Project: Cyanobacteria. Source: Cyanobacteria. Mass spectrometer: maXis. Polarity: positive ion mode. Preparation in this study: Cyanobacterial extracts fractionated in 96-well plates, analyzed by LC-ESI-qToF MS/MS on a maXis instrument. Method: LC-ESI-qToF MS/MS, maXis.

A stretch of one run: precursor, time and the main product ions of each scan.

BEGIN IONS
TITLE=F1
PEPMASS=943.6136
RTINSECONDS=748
226.949 50
242.926 23
265.966 34
396.777 24
430.912 33
446.253 23
447.898 26
494.571 24
522.596 78
523.604 46
525.406 28
526.836 24
609.467 27
811.461 100
812.458 31
880.468 24
939.745 24
941.506 50
END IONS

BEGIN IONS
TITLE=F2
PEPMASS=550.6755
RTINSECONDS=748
135.002 36
150.130 40
197.987 36
224.986 36
226.250 36
243.938 35
268.297 39
282.316 100
298.356 54
300.367 44
343.072 34
348.987 41
356.398 36
411.907 37
482.263 43
483.256 41
509.574 34
547.470 39
END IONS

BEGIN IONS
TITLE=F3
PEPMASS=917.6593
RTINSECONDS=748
226.954 74
401.273 31
430.921 26
460.228 47
463.296 24
466.538 31
467.532 36
490.329 25
526.617 27
533.247 36
534.263 41
574.260 30
607.287 27
620.299 100
621.295 24
777.547 24
790.004 24
917.649 27
END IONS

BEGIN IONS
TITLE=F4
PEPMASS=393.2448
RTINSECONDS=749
150.120 55
154.126 73
158.965 93
172.121 58
177.091 59
190.099 50
216.914 51
226.949 100
234.185 46
243.935 44
262.904 60
294.942 59
353.253 54
390.190 51
391.211 61
391.279 56
END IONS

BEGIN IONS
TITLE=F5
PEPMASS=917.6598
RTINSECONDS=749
226.950 100
242.926 38
362.925 57
447.915 41
460.223 71
461.231 38
506.263 53
507.259 51
523.606 40
533.250 57
534.263 53
535.267 76
551.361 44
613.310 43
620.303 52
777.549 48
789.991 48
900.554 41
END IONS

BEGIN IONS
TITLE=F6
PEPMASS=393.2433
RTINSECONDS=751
122.094 51
149.027 49
158.960 100
173.120 46
215.068 62
226.947 62
235.133 45
254.871 42
279.155 40
307.873 42
308.145 46
319.137 55
327.136 40
331.694 46
347.164 44
348.148 45
349.177 43
391.279 84
END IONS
